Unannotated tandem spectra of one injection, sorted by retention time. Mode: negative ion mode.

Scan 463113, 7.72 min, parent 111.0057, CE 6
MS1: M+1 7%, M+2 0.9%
111.0049:100

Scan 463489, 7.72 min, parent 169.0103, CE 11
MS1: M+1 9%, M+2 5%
106.9958:14 107.0109:32 122.9817:17 123.0049:4 124.0146:18 125.0205:100 126.0208:21 127.0225:9 128.0301:13 132.8630:12 134.8412:9 134.8611:44 137.0146:2 169.0109:23

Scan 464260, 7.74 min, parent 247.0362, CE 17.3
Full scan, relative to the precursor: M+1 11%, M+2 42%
101.0549:36 118.0053:76 120.0456:26 133.0256:77 138.0123:100 157.0881:50 161.0045:53 175.0419:41 176.9854:93 178.0827:13 188.0430:68 192.9587:39 228.9846:63

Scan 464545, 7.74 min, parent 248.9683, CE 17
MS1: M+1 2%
108.0003:1 110.0207:1 119.0100:2 134.0232:1 137.9905:1 163.0735:1 166.0459:4 169.0207:1 171.0638:2 172.0078:2 175.9996:1 180.9392:3 191.0192:1 248.9681:100

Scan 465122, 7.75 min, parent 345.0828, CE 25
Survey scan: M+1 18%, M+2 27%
102.0308:18 118.0261:36 119.0137:100 119.0594:9 120.0150:12 121.0280:7 122.0221:6 124.0034:11 134.0202:13 135.0126:11 141.1248:6 145.0480:21 148.0426:7 149.0341:19 156.9886:9 160.8336:6 162.0105:10 174.0824:14 182.9773:8 184.2274:17 210.0215:7 213.0500:10 224.0186:15 237.0335:14 245.0960:7 253.0303:26 258.0105:8 263.0943:7 266.0691:7 276.1011:9 291.1000:13 292.0330:10 295.2225:19 303.1146:6 304.0614:17 345.0791:93

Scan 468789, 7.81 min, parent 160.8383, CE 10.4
116.9272:20 118.0017:20 118.0249:100 120.0156:15 125.8714:17 142.0031:24 143.8848:12 144.8858:29 145.8839:16 160.8379:94

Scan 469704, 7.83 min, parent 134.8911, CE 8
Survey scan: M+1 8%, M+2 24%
101.9227:6 109.0258:11 118.0313:6 118.8901:9 119.0212:21 134.8905:100

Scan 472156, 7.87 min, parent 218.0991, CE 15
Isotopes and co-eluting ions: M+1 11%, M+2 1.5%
111.0772:3 116.0319:4 116.0682:2 128.9883:5 133.0100:5 146.0776:100 147.0167:4 147.0824:11 151.0141:2 166.8629:46 168.8582:11 174.0552:6 175.0373:24 178.9866:6 183.8628:6 184.8685:5 198.0120:3 200.9726:2 201.0238:2 201.8311:60 202.8195:10 203.8035:6 203.8273:24 218.0991:11

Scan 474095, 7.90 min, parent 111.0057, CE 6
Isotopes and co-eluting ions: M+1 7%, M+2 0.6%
111.0062:100

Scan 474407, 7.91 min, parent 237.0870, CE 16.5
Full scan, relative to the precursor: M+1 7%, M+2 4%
106.0363:4 106.9598:1 106.9786:5 107.0462:5 123.0316:3 127.0814:2 136.0092:2 142.9698:1 151.0257:1 152.0280:3 162.0170:1 174.0529:2 175.0582:6 203.8259:3 209.0456:7 216.9036:9 218.8987:2 220.8659:2 237.0847:100

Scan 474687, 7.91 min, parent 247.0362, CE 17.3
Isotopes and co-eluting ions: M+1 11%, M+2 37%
128.0055:65 131.1288:75 139.9896:26 140.9946:12 144.0065:54 167.0842:28 175.0389:100 181.0046:30 188.0710:36 205.0207:7 206.9848:69 228.9826:18

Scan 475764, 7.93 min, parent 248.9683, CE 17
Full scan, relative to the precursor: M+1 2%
120.0423:3 125.0095:3 147.0048:2 158.9843:3 162.0192:2 162.9127:4 178.9400:4 188.0328:1 190.0300:2 190.0484:3 232.0574:4 233.0026:4 248.9680:100

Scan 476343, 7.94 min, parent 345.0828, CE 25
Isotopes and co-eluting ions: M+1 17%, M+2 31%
107.0289:22 108.0138:14 111.0129:15 116.9978:14 118.0282:27 119.0122:41 122.0332:12 125.8689:11 135.0127:27 164.1239:19 167.9269:19 170.0858:14 199.9915:9 210.0318:16 211.0527:13 212.0552:15 213.0748:18 217.0995:11 218.9825:11 224.0341:15 229.9881:10 237.0391:10 245.0888:22 246.0862:24 248.9702:33 253.0312:39 254.0369:26 261.9898:14 265.0087:21 273.0808:37 279.1297:22 292.0934:34 303.0908:9 306.9886:9 327.9680:14 345.0811:100

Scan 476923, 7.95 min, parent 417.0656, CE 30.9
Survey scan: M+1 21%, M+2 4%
106.0285:3 107.0326:21 108.0149:6 111.0750:4 113.0322:3 115.0214:3 115.0476:4 117.0167:4 119.0135:3 120.0129:4 134.0225:3 135.0499:3 142.0080:4 145.0728:4 147.0259:2 168.0261:3 179.0842:4 202.0405:3 203.9800:3 209.0438:9 216.0741:3 226.9883:3 242.9618:6 266.0125:5 286.9684:3 287.0776:4 288.0789:6 300.0870:7 301.0849:5 329.0862:100 330.0906:25 331.0650:4 334.1386:4 345.0012:3 347.0897:5 371.2086:4

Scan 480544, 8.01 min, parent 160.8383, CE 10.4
118.0285:34 118.9531:6 134.9718:16 143.8848:17 160.8366:100

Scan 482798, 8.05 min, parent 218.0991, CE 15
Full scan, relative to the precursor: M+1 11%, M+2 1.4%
100.0524:1 112.0350:3 116.0731:2 117.0729:12 130.9178:19 142.9757:7 145.0032:24 145.9077:3 146.0787:100 147.0810:26 156.0627:9 164.0244:14 166.8622:25 175.0405:12 183.8646:4 184.8754:7 191.0037:4 201.7928:2 201.8297:42 203.8285:32 218.0999:10

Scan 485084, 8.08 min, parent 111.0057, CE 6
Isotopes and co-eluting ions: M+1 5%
111.0068:100

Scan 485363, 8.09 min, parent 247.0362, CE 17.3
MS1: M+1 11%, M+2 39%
103.0918:16 111.0016:51 130.0066:50 132.9887:57 160.8160:25 165.9653:8 167.9954:56 173.0811:48 174.0552:32 174.8278:20 178.8671:17 192.9539:17 200.8591:7 201.0232:100 230.9502:22

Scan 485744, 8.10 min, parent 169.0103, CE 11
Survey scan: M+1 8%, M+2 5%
101.9745:1 107.0078:4 108.0102:3 124.0067:17 125.0210:100 126.0222:15 127.0210:14 132.8615:5 134.8621:29 137.8673:8 144.0394:6 154.0450:3 169.0071:10

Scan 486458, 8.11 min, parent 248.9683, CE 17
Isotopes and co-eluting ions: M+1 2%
102.9999:1 110.9906:1 135.1745:1 137.0821:3 148.0113:2 169.8591:2 177.0362:3 177.8352:6 178.8189:1 178.9813:1 191.0048:1 193.0603:3 207.0248:3 210.9258:3 248.9662:100

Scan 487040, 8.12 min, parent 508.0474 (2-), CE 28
118.0265:15 170.0565:5 173.0094:6 193.0278:4 279.9915:6 280.5340:6 288.5388:5 354.5306:6 355.0588:5 360.5967:8 374.0842:7 379.0854:6 387.0042:5 392.5732:4 398.0755:4 405.0622:7 420.0690:32 420.5645:18 421.0692:5 422.0040:5 427.5580:5 442.5481:5 459.0931:4 485.0628:4 533.5336:5 588.9761:5 796.0913:6 811.1293:7 812.1380:7 813.1461:9 839.1232:7 840.0292:17 840.1398:100 841.1448:49 842.1491:18 845.9832:6

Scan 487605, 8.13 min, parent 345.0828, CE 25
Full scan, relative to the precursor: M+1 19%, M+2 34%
107.0335:9 113.0248:6 115.0476:19 118.0186:7 119.0143:100 120.0165:14 124.0149:6 143.0765:15 145.0399:8 166.0416:6 169.0435:6 187.0746:16 188.0758:6 201.8329:11 204.0099:5 205.0298:16 221.9800:6 225.0277:15 237.0361:11 238.0308:5 244.1011:6 245.0891:18 246.0974:7 247.1691:9 253.0341:36 254.0330:8 255.0389:6 258.0595:7 263.1065:10 266.0406:8 288.0286:12 291.0342:11 303.1115:14 310.1506:10 325.9338:6 345.0848:51

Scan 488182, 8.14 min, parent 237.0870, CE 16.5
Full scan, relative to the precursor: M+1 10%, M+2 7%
106.0256:3 106.9779:14 108.0461:2 120.0112:4 177.0614:1 178.9819:2 179.0052:1 192.1711:1 195.0346:1 203.8706:2 207.0749:3 209.0393:2 216.9052:4 218.9038:6 219.9057:3 220.8920:3 220.9798:1 235.0706:5 237.0867:100

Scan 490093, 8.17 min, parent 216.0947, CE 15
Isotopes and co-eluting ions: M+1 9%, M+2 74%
100.0377:3 101.0680:2 109.0344:4 110.0216:2 113.0683:4 114.0540:1 116.0694:2 127.0107:1 127.0487:31 127.0830:3 128.0255:2 128.0528:6 128.0680:1 129.0358:3 129.0516:4 137.0676:2 145.0552:19 146.0608:8 146.0787:32 154.0947:100 155.0960:14 166.8640:3 171.0615:1 172.1038:8 180.0720:7 181.0558:2 181.0704:2 191.0288:1 198.0832:31 199.0865:8 199.8167:1 201.8303:4 216.0947:20

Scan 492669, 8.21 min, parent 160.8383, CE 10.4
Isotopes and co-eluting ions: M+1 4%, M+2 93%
103.0034:8 117.0129:9 118.0276:22 141.0104:4 160.8368:100

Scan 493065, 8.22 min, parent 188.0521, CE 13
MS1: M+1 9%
100.0703:10 101.0200:23 101.0724:5 102.0523:100 103.0564:15 126.0510:33 128.0329:23 129.0305:11 139.0053:2 144.0584:17 146.0194:26 146.0450:12 161.0239:17

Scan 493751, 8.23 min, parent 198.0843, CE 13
108.0240:3 109.0358:27 110.0170:5 112.0312:5 123.0165:3 127.0484:33 127.0816:1 132.0084:9 137.0637:5 155.0289:7 155.0835:2 155.9954:2 160.8115:3 160.8380:15 162.8346:100 163.8369:19 164.8064:12 164.8315:56 166.8277:6 178.9904:7 180.0705:11 198.0838:13

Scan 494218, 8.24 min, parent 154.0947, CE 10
101.0689:41 110.0206:30 127.0500:15 136.9341:100 137.1451:6 138.9184:25

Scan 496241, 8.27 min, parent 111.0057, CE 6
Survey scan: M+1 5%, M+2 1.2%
111.0052:100 111.2255:6

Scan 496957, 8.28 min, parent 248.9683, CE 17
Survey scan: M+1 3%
126.0323:6 128.0096:3 154.9844:5 160.9842:2 162.0151:4 162.0510:6 162.8358:1 163.0196:4 165.0023:1 165.0382:4 177.8361:5 178.9777:1 192.0165:2 193.0561:2 194.9542:2 198.9391:1 248.9668:100

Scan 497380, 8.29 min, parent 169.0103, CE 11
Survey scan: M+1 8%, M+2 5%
101.0584:10 101.0690:12 112.0378:13 124.0115:26 125.0213:100 126.0238:4 129.0358:2 134.8613:56 137.0640:7 142.9881:9 154.0958:20 169.0067:32

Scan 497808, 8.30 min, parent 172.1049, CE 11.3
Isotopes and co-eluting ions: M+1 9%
101.0018:58 101.0690:30 103.0119:11 105.0347:13 112.0113:9 114.0118:14 117.8997:8 118.0245:7 119.0140:67 120.0112:14 127.0854:12 130.0465:30 131.0808:12 132.9893:34 133.0270:24 136.9346:100 142.9915:18 144.0394:27 145.0285:65 147.0126:14 154.0921:5 154.9416:43 155.0892:23

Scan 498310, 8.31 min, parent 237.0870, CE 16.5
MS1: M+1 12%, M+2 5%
106.9633:5 106.9780:24 109.0113:3 109.0259:8 111.0370:3 118.9005:10 137.0339:5 151.0301:2 154.9709:2 160.0618:3 160.8910:6 162.9979:3 174.9925:8 190.0390:6 193.0613:5 198.8950:6 218.8989:14 235.0734:9 237.0862:100

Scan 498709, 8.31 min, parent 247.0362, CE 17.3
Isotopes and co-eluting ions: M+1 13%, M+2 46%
109.8783:44 113.0544:46 128.9930:16 146.0440:31 160.0353:32 161.0323:33 171.9760:17 173.0277:35 182.0182:47 186.1231:42 191.0920:26 192.9152:27 203.0413:100 203.0763:36 206.9690:61 208.0230:40 220.0685:60 227.9912:37 228.9859:44

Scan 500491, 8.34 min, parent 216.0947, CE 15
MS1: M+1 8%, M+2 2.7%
101.0620:3 109.0330:8 112.0537:11 113.0692:7 127.0481:50 127.0827:5 128.0295:9 129.0358:8 145.0591:13 154.0954:100 154.9968:6 155.0999:10 156.0955:6 166.8608:3 180.0749:12 183.8688:7 198.0842:24 198.1149:1 199.0871:3 216.0945:16

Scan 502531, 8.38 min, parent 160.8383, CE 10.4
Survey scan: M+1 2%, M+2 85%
109.0284:29 116.9262:29 118.0245:24 119.0104:7 119.0290:11 145.8862:46 148.0702:11 160.8368:100

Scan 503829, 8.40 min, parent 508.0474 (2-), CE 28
112.8548:5 120.9717:6 139.0164:5 146.0187:7 253.5607:6 282.0058:5 310.0280:5 330.0208:5 336.0388:5 348.1942:6 351.6491:5 355.0611:6 357.1960:10 376.9754:6 384.5698:5 393.0354:13 405.7903:9 406.0703:5 406.5709:7 408.0827:6 419.5654:8 420.0677:29 420.5049:13 420.5723:13 421.0345:6 421.0738:6 448.0076:5 473.2489:5 796.1562:5 811.1323:7 840.0044:5 840.1374:100 841.0533:5 841.1406:67 842.1515:26 950.5611:23

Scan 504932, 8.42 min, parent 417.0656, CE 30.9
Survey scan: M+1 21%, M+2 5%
107.0358:23 118.0264:3 119.0123:13 120.0144:4 154.9745:6 160.0883:7 163.0179:4 170.0282:4 173.0736:7 179.0797:3 193.0459:4 203.0512:4 209.0401:5 209.0642:8 210.0518:4 239.0422:3 253.0382:5 257.0780:6 265.1331:5 291.0189:8 300.0836:5 301.0872:10 317.1225:4 320.9763:6 322.9903:4 328.0311:3 329.0864:100 330.0347:3 330.0641:12 330.0900:38 331.0759:4 332.9812:3 347.0935:3 396.9893:3 398.1832:6 401.0284:5

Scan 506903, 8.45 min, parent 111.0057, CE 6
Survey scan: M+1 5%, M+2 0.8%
111.0047:100

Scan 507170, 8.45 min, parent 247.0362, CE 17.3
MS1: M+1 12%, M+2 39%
102.0884:13 111.0053:43 119.0404:59 123.9996:37 150.0470:22 154.9449:100 156.9931:33 174.8554:12 175.0396:27 199.0078:17 200.9874:76 247.0341:62

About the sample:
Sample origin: Homo sapiens
Acquired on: Agilent 6550 QTOF
Study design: Case-control metabolomics of follicular fluid from women undergoing IVF, comparing women with unexplained infertility to controls whose male partners had abnormal semen parameters. Samples were analysed by HILIC and reversed-phase LC-MS/MS in positive and negative modes.
Preparation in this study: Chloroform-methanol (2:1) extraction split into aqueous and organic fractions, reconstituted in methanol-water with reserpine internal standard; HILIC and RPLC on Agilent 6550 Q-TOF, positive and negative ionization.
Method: HILIC negative mode
Material: follicular fluid
Run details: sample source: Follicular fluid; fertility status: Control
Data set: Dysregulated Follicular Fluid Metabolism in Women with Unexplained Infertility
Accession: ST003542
